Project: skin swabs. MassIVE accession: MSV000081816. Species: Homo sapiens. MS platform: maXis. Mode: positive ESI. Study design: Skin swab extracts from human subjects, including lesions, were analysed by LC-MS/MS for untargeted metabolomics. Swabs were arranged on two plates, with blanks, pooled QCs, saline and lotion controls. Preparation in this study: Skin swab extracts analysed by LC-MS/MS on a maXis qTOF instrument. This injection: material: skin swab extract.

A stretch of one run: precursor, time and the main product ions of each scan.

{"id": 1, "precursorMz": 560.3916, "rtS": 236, "mz": [103.0764,134.0891,147.1010,189.1149,203.1252,233.0642,307.2115,318.1969,321.2249,365.2568,373.2036,395.9883,408.1342,412.2877,432.9737,541.3550,543.3179,543.3753,543.4890,557.8902,558.3749,560.3961], "relInt": [18,13,12,13,11,12,13,16,14,19,12,16,11,11,11,13,21,74,14,14,11,100]}

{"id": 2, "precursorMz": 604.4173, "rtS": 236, "mz": [103.0460,103.0757,115.0798,117.0517,133.0867,147.1033,238.1576,263.1579,296.1986,310.1171,314.1505,320.1416,351.2357,355.2115,359.3378,382.2201,414.7553,482.0615,493.7696,583.6540,587.4116,588.4171], "relInt": [20,40,19,20,100,24,27,19,21,24,30,19,25,20,20,25,20,25,19,20,46,38]}

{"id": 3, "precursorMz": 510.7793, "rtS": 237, "mz": [89.0566,133.0779,134.0907,149.0202,177.1071,193.0465,196.0807,219.0757,219.1241,233.1431,235.0619,237.0753,240.1086,249.1135,265.0963,304.1530,325.1247,329.0959,384.1641,432.6906,435.1849,493.2076], "relInt": [50,64,39,37,63,70,39,71,45,43,54,100,45,45,42,49,40,53,52,43,49,47]}

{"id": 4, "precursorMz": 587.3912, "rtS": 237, "mz": [89.0595,103.0747,130.0824,133.0876,143.1099,145.0897,147.1004,161.1149,191.1167,193.0762,205.1384,213.0566,228.1241,233.1122,249.1318,351.1883,355.2183,379.1936,401.0726,414.2167,547.3181,585.4872], "relInt": [29,34,33,29,40,39,100,57,35,39,42,28,30,29,28,46,32,43,32,28,39,34]}

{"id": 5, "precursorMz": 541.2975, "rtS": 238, "mz": [102.0619,115.0765,133.0827,161.0229,193.0474,197.0803,199.1276,222.1376,237.0749,271.0142,281.1007,284.1220,328.1669,369.1487,369.7049,411.1802,476.3132,502.2398,523.2704,532.8087,535.2736,538.3550], "relInt": [17,18,34,16,100,16,20,23,54,19,28,23,17,25,23,19,23,15,17,32,14,16]}

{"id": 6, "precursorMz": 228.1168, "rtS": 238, "mz": [128.9532,163.1144,169.0902,189.0190], "relInt": [87,86,100,49]}

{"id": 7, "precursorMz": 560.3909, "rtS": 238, "mz": [133.0850,155.1046,174.1185,177.1151,191.1280,193.0494,203.1208,219.0797,235.1518,263.2533,278.1700,281.1944,292.1781,338.0201,415.2594,421.2746,515.8057,543.3756,544.3759,554.8037,558.3560,560.3970], "relInt": [46,32,21,62,21,59,21,25,32,29,22,25,26,24,24,25,30,38,25,23,52,100]}

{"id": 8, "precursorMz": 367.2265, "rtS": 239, "mz": [145.0976,159.1220,181.1185,210.1504,214.1260,233.1193,233.1467,241.1610,255.1682,261.9355,264.1044,285.1848,309.1906,320.1434,323.9702,324.0639,329.1802,330.1701,331.1885,347.1731,349.1953,365.2570], "relInt": [32,31,46,100,76,38,31,36,31,39,32,72,60,41,35,32,34,51,31,41,32,32]}

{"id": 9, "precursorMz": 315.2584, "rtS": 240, "mz": [149.0617,155.1486,159.1170,163.1147,173.1302,200.8545,209.1168,209.1838,212.1655,212.1994,213.2048,217.1193,260.1652,262.1198,273.1794,277.1702,279.1445,298.2640,313.2250], "relInt": [2,2,2,2,2,2,2,2,2,100,17,3,2,2,3,2,4,2,2]}

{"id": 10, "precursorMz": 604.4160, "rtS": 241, "mz": [89.0605,101.0562,117.0548,175.1293,177.0140,193.0445,205.1416,247.1550,250.0964,254.1510,303.1503,352.2294,399.9651,414.2466,419.2486,510.0502,570.2379,586.3975,587.3992,599.0594,601.3564,602.4099], "relInt": [56,57,50,50,56,80,61,53,74,95,60,56,50,68,92,53,59,51,83,52,71,100]}

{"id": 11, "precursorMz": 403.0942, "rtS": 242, "mz": [149.0215,167.1025,191.1030,191.1379,193.0468,196.9078,233.1612,273.1777,280.9466,291.1225,325.1184,331.1883,337.8773,339.1570,339.2119,350.2167,357.2525,371.2145,379.2207,385.2439,386.0938,401.1554], "relInt": [16,1,11,4,100,1,4,3,4,1,5,5,3,6,4,2,4,4,8,7,7,4]}

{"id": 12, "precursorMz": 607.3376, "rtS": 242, "mz": [89.0616,131.0701,133.0856,177.1060,193.0482,207.0250,218.0209,220.0645,221.1288,237.0749,241.0644,281.0999,320.6780,377.0528,422.9753,436.0400,598.8420,599.3320,601.8452,604.4293,605.4130,605.4728], "relInt": [18,12,46,12,100,13,11,10,12,52,12,18,14,12,10,11,14,22,12,11,22,13]}

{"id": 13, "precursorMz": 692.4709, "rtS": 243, "mz": [87.0457,89.0614,103.0770,133.0869,177.1208,193.0336,251.1669,257.0753,263.1475,275.1501,284.1384,302.1332,322.2209,353.2294,574.1119,577.1239,583.3093,658.0554,675.4507,677.4722,686.3718,692.4748], "relInt": [16,17,18,15,13,12,12,12,13,12,14,12,12,12,12,14,12,14,26,13,12,100]}

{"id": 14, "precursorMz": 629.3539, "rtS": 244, "mz": [101.0567,115.0351,133.0859,144.0765,149.0249,177.1115,181.0968,193.0500,195.1185,221.1372,223.1502,237.0714,238.0469,328.1502,416.2079,525.2897,611.4057,620.8348,620.8726,622.3766,623.8337,629.3602], "relInt": [17,13,38,13,24,21,15,100,16,15,13,24,17,15,15,14,26,14,14,17,16,31]}

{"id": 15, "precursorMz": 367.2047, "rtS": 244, "mz": [163.1044,184.0792,185.1295,189.1267,211.1462,217.1239,241.1963,255.1728,257.1923,275.2014,277.1409,288.2114,303.1983,315.1969,319.1765,320.1299,322.0433,323.1860,329.1221,332.1868,351.2240,352.2144], "relInt": [33,22,26,20,19,20,21,19,40,19,30,24,100,22,24,21,22,36,20,20,43,31]}

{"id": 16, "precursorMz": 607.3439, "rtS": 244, "mz": [103.0380,103.0750,117.0934,131.0679,147.0989,177.1135,193.0490,278.1855,303.1519,328.1470,339.1796,349.0737,361.1611,375.2178,437.2357,447.2289,572.9197,589.0665,599.0518,604.3491,604.3868,605.4148], "relInt": [36,37,44,50,41,44,100,43,39,50,36,39,49,42,39,36,44,42,50,38,56,53]}

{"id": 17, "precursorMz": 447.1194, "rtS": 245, "mz": [87.0464,114.0922,133.0725,149.0232,161.1121,167.0036,177.1088,193.0488,221.0427,221.0646,237.0755,238.0722,285.1823,331.1816,389.1505,390.2083,393.2209,407.2113,427.3068,429.1144,430.1060,445.2226], "relInt": [44,41,22,21,30,20,24,100,39,31,78,24,23,24,28,28,24,27,21,92,22,50]}

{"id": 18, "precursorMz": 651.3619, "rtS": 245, "mz": [90.0626,125.0806,133.0822,193.0474,218.0790,237.0733,238.0757,243.1525,278.1901,281.0987,306.1348,326.1847,344.2242,419.2181,481.2963,544.3220,574.3102,583.5620,642.8777,643.3710,649.4376,649.8438], "relInt": [10,14,17,100,14,21,13,12,22,14,13,13,10,10,11,14,10,12,12,11,17,12]}

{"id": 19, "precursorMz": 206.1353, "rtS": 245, "mz": [83.0781,102.0518,103.0762,160.1257,170.1168,187.1129,188.0975,188.1269,189.1315,206.1387], "relInt": [1,3,12,6,8,5,5,16,5,100]}

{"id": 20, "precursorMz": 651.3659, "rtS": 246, "mz": [89.0593,101.0571,103.0344,133.0850,193.0457,194.0609,208.1035,237.0745,274.1797,298.1860,325.1285,326.1830,407.1826,418.2010,422.1500,478.9375,498.0707,608.0727,632.4271,648.4183,648.4706,651.3724], "relInt": [35,30,44,68,100,38,30,35,42,34,31,39,32,27,35,46,48,44,41,49,27,39]}

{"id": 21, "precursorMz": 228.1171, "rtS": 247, "mz": [117.9364,144.9225,186.9491,187.8258,205.0586,228.1169], "relInt": [12,8,11,5,8,100]}

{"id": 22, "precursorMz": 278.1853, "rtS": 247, "mz": [105.0699,110.1136,117.0701,129.0934,141.0670,155.0935,156.0888,178.0811,179.0829,191.0842,192.0910,203.0857,204.0945,205.0967,207.1188,217.0972,218.1097,233.1322,234.1331,234.1673,244.0755,278.1888], "relInt": [3,1,4,1,1,1,1,1,2,6,1,1,3,3,1,1,2,14,2,1,1,100]}

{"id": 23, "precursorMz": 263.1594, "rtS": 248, "mz": [95.0857,97.0712,191.0108,199.1448,217.1586,219.0836,263.1613], "relInt": [13,13,8,29,56,4,100]}

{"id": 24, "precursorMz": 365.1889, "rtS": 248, "mz": [111.0404,113.0996,175.1162,185.0971,199.1048,251.1320,253.1514,263.1247,283.1743,285.1761,302.1812,303.1954,305.1751,313.1367,319.1912,321.1241,347.1859,347.2215,348.2157,348.2453,349.1976,365.1884], "relInt": [38,33,24,41,23,29,33,27,25,27,25,57,34,26,100,23,84,25,71,42,44,50]}

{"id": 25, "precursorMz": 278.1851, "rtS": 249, "mz": [105.0686,112.0090,137.0958,149.0220,166.1552,178.0780,191.0242,191.0849,194.1226,203.0420,203.0797,203.1045,205.0780,216.1381,218.1048,219.0670,233.1333,234.1320,243.0582,261.1848,263.1453,278.1887], "relInt": [12,1,7,6,4,4,2,11,4,4,4,4,5,5,7,4,33,10,4,4,3,100]}

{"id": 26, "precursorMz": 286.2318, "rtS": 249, "mz": [104.0733,125.1374,135.0780,182.9789,183.0432,183.1741,183.8244,183.9365,184.1762,205.1232,228.1210,262.0797,266.1733,268.2928,275.0639,284.2961], "relInt": [7,11,12,6,6,100,2,2,41,3,6,9,6,11,9,6]}

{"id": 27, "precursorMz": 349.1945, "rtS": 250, "mz": [137.1310,143.1120,147.0799,171.1211,172.1277,173.1096,173.1330,175.1067,227.1455,231.0446,239.1784,245.1577,257.1911,258.1968,261.1951,285.1792,286.1953,295.2259,315.1982,331.1875,332.1919,349.1989], "relInt": [11,9,13,26,18,9,15,9,14,10,12,11,76,26,13,11,12,20,20,49,9,100]}

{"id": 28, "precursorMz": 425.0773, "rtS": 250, "mz": [133.0806,159.0993,171.1168,175.1093,175.1333,229.0821,261.1875,309.0041,339.1937,356.9881,363.2434,375.7517,381.0764,381.2275,385.1734,387.1708,388.1888,423.2390,425.0835], "relInt": [6,6,8,7,8,6,8,6,6,8,7,8,8,8,9,16,6,7,100]}

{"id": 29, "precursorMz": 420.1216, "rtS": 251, "mz": [149.0213,169.0926,175.0327,193.0474,194.0506,223.1489,230.8501,237.0745,238.0788,241.1422,285.1847,296.0454,309.0124,341.0612,342.0681,359.0744,369.2234,385.0904,386.0971,388.2416,404.2292,415.0275], "relInt": [11,9,8,100,10,11,8,36,19,10,8,11,18,72,14,45,13,71,11,9,9,14]}

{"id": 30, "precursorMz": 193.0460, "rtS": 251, "mz": [111.0709,149.0226,152.9453,157.0995,167.0889], "relInt": [91,100,50,50,34]}

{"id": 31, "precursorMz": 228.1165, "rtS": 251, "mz": [113.9596,133.0998,144.9595,167.0890,200.1298,210.1471,228.1193], "relInt": [9,7,5,8,10,8,100]}

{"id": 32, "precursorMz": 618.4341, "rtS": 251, "mz": [101.0585,117.0942,133.0868,143.1188,191.0887,217.1426,220.0830,255.1283,282.0588,307.2000,311.1633,344.9438,371.2165,395.9537,459.2847,511.0760,545.0920,554.3449,601.4189,602.4108,616.8537,618.4373], "relInt": [11,19,28,14,15,12,12,11,11,11,14,13,11,12,11,12,13,12,22,15,11,100]}

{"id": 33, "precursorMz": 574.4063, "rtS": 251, "mz": [87.0453,99.0791,117.0912,131.0705,146.0960,179.0292,184.1404,195.1185,282.0992,343.1491,347.1837,374.9812,397.0280,415.0409,416.2451,435.7079,441.0584,474.5537,557.3983,568.7012,572.3696,574.4099], "relInt": [22,22,34,20,25,15,17,27,18,17,16,17,16,18,18,18,25,20,66,26,16,100]}

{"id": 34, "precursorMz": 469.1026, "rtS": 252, "mz": [89.0619,97.0664,101.0654,117.0904,133.0856,134.0870,151.1008,173.1535,177.1100,195.1200,201.1258,235.1539,237.0773,241.1272,254.1385,279.8104,291.1062,323.1198,331.1909,359.1583,373.2176,469.1072], "relInt": [16,9,14,8,16,8,8,9,39,8,11,10,15,11,14,11,10,11,9,8,10,100]}

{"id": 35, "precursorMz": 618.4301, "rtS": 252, "mz": [87.0404,89.0603,133.0900,134.0729,249.1678,277.1986,281.0627,283.1701,291.9415,317.7153,327.2010,361.1842,453.2097,525.2899,540.0001,548.3107,558.0034,567.3224,579.5535,594.0994,601.4248,602.4058], "relInt": [32,30,100,30,34,33,27,30,32,30,27,31,31,50,48,28,37,34,35,31,52,29]}

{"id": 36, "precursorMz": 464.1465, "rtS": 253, "mz": [87.0443,117.0894,133.0829,143.0888,155.0973,159.1017,177.1101,193.0515,213.0768,249.9784,279.1342,279.1836,281.0956,335.1445,385.0963,395.2576,425.1405,429.1141,448.2932,461.2735,462.2687,462.3142], "relInt": [17,29,28,17,17,16,25,20,15,15,15,16,24,14,36,20,16,100,14,28,16,15]}

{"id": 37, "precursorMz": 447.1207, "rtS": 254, "mz": [121.0296,177.1221,193.0472,199.1488,203.1747,237.0734,252.1991,278.0953,281.0569,283.0613,285.1780,293.1077,331.1955,341.0667,342.0744,359.0740,385.0978,386.0957,406.1761,429.1254,430.1249,445.2205], "relInt": [29,35,74,22,23,76,21,35,24,19,36,24,29,57,23,42,100,27,22,53,39,34]}

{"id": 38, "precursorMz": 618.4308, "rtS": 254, "mz": [133.0849,147.0958,161.1149,189.1130,210.1201,221.1319,309.1902,348.0889,348.1440,350.1576,351.9630,352.2075,352.9590,365.2500,433.2126,471.0651,475.9890,477.9778,601.4312,602.4205,612.3104,616.4435], "relInt": [100,51,43,44,50,64,52,51,47,54,65,52,44,75,52,48,96,49,52,68,50,45]}

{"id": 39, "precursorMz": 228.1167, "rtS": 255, "mz": [163.9599,175.1520,185.1320,186.9563,193.1564,209.1956,228.1199], "relInt": [11,9,12,28,12,13,100]}

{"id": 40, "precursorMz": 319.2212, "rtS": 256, "mz": [109.1066,147.1172,167.1064,177.1250,191.1451,193.1203,197.1323,199.1456,203.1783,204.1792,245.2268,255.2098,263.1633,273.1814,273.2220,274.2234,277.1821,301.2146,302.2193,302.2486,317.2078,319.2249], "relInt": [7,7,8,7,8,14,6,7,56,7,8,21,9,8,63,23,23,50,10,7,7,100]}

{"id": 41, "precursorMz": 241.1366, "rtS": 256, "mz": [139.0390,147.1142,160.9636,177.1498,200.0923,225.1448,241.1394], "relInt": [17,17,18,21,30,15,100]}

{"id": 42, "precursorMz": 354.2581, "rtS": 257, "mz": [109.0981,159.1133,173.1305,175.0765,189.1178,202.1408,207.1381,210.1346,231.1732,235.2110,255.2184,260.0362,262.2002,273.2182,274.2302,293.2097,296.8705,301.2217,302.2188,319.2244,335.2301,340.2447], "relInt": [17,15,22,13,20,18,15,13,17,14,14,16,17,25,16,14,12,78,12,100,17,18]}

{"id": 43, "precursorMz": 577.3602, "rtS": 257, "mz": [113.0607,129.0677,133.0840,177.1120,190.1221,192.0898,193.0457,221.1344,228.1183,237.0790,241.1361,277.1763,299.1599,303.2664,324.0112,327.1767,340.1868,359.2179,361.1843,369.1631,411.1624,575.3812], "relInt": [69,44,97,89,44,43,97,64,82,86,73,76,100,46,44,44,62,100,51,43,48,43]}

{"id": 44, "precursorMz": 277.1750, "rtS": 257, "mz": [109.0636,111.0790,121.1003,123.0799,124.0830,131.0866,139.1102,161.1298,167.1056,173.1332,203.1838,213.1633,214.1673,231.1734,232.1769,259.1659,277.1786], "relInt": [3,1,3,5,1,1,2,1,2,1,1,5,1,16,3,1,100]}

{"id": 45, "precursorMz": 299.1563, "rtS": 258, "mz": [93.0875,133.1004,209.1515,241.1535,255.2062,257.2377,283.0091,283.1758], "relInt": [60,66,44,100,53,90,29,37]}

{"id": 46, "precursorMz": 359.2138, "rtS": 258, "mz": [82.0240,82.9440,131.0722,145.0951,169.1195,201.1430,203.1729,234.8397,259.1609,273.2216,276.1983,299.1316,299.1616,300.1642,307.1607,322.2121,323.0056,340.1891,341.2209,357.1713,357.2036,359.2177], "relInt": [25,21,25,26,15,18,17,17,22,24,22,18,100,22,20,16,18,73,23,17,21,43]}

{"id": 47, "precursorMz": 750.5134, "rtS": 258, "mz": [133.0831,147.1001,161.1130,164.9231,175.0957,177.1106,205.1450,265.1167,277.1813,311.0239,317.2050,387.1874,439.0655,471.1211,475.0473,504.2637,546.3524,686.9813,692.8499,700.9083,712.0185,750.5161], "relInt": [15,19,17,20,18,23,16,17,16,13,16,13,20,14,18,15,14,14,14,13,22,100]}

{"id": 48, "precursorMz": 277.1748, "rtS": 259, "mz": [95.0838,107.0492,107.0870,109.0645,121.0998,123.0789,149.0943,157.1004,161.1308,167.1047,173.1338,203.1425,207.1382,213.1631,214.1645,231.1745,232.1762,259.1696,259.2199,260.1685,275.1602,277.1789], "relInt": [1,1,2,3,3,3,4,1,2,3,2,1,1,7,2,25,3,13,1,2,3,100]}

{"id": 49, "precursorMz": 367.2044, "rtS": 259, "mz": [97.0626,103.0783,127.0808,157.1015,167.1050,169.1006,173.1274,189.0873,213.1294,225.1631,261.1796,269.1834,275.2045,285.2044,287.1974,303.1962,305.2040,314.1754,329.3756,331.1876,347.1868,349.1988], "relInt": [11,13,15,14,30,14,12,12,11,18,14,20,13,13,20,28,26,37,15,63,15,100]}

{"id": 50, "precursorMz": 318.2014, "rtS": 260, "mz": [141.1213,169.0992,172.1208,173.1035,186.1363,199.1426,199.1762,222.1355,231.1747,239.1042,255.2042,259.1645,273.2239,275.1532,277.1832,278.1857,283.1913,299.1971,300.2562,301.2014,302.2231,316.2012], "relInt": [32,36,34,34,31,40,35,33,99,31,47,65,43,43,100,31,38,32,40,42,52,41]}

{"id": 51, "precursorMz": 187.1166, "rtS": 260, "mz": [127.9862,145.0973,163.1115,163.9215,187.1166], "relInt": [5,19,18,18,100]}

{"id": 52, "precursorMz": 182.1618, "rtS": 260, "mz": [97.9698,97.9948,111.9654,139.0444,141.9586,159.9687], "relInt": [25,3,15,19,100,17]}

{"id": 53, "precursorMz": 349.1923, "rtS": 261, "mz": [108.0921,133.1049,135.0966,146.0663,147.0816,171.0805,180.0909,193.0659,197.8990,203.1046,227.1433,231.1988,236.1360,259.1713,291.1366,303.1889,305.2172,312.2169,319.1747,331.1902,332.2000,349.1975], "relInt": [21,20,32,33,24,21,24,22,29,55,37,21,20,23,22,32,28,20,22,100,67,87]}

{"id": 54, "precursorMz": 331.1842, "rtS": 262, "mz": [123.1146,139.1129,161.0966,171.0797,189.0897,199.1121,203.1060,204.1093,215.1081,227.1386,229.1203,257.1872,267.1737,268.1697,273.1847,285.1845,290.0934,303.2207,309.6676,313.1801,315.1995,331.1883], "relInt": [1,1,1,3,1,1,22,4,2,1,2,1,2,1,1,2,1,1,1,2,2,100]}

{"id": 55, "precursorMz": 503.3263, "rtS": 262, "mz": [89.0593,101.0623,102.0669,131.0692,133.0830,161.0966,161.1308,169.0734,175.0967,193.0507,201.1358,205.1611,221.1358,228.1167,231.1390,232.1291,279.1678,299.1455,421.3062,442.3527,467.3134,484.7952], "relInt": [38,36,38,92,100,36,56,36,48,72,41,38,42,82,79,37,38,37,47,41,40,37]}

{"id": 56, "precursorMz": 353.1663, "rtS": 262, "mz": [89.0596,110.1077,159.1138,185.0910,187.1086,201.1353,204.1206,207.1319,217.1586,243.2106,260.2090,271.1711,271.1982,282.2168,287.1934,289.2120,301.2164,307.1913,334.2006,335.2133,351.1492,351.2132], "relInt": [52,39,51,44,59,45,38,38,100,55,40,54,45,52,41,78,43,43,54,49,46,65]}

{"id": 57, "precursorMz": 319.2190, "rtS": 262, "mz": [167.1015,169.0965,171.1320,193.1246,209.1154,211.1418,215.1416,229.1446,234.1442,239.0779,247.2010,257.1841,265.1065,270.2195,272.2134,273.2165,279.1626,285.1667,286.1735,294.0698,301.2106,317.2099], "relInt": [28,35,32,51,32,28,40,33,28,50,26,26,25,26,26,36,25,100,26,25,47,52]}

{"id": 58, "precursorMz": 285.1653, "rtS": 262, "mz": [125.0913,137.0539,147.1159,149.1319,151.0131,151.1105,165.1263,175.1165,193.1199,211.1289,225.1805,228.1183,239.1526,267.1614,273.8619,283.1848,285.1678], "relInt": [7,5,13,8,6,7,10,6,7,16,2,6,1,5,5,5,100]}

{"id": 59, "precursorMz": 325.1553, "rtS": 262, "mz": [129.1684,131.0821,159.1178,183.1177,206.1556,231.0617,234.1609,249.2215,255.1815,261.1899,279.1969,283.2704,311.0317,313.1794,313.6734,323.2583], "relInt": [19,16,81,62,62,65,56,100,76,54,41,45,64,36,18,39]}

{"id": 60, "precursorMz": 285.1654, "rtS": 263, "mz": [80.9453,83.0531,109.0581,111.0799,113.0613,114.0229,143.0780,147.1189,165.1281,177.0489,189.1162,193.1212,214.0750,228.1153,228.1383,240.1536,266.1624,267.1888,268.1834], "relInt": [75,57,34,88,72,15,80,58,41,45,88,100,54,56,65,48,45,56,52]}
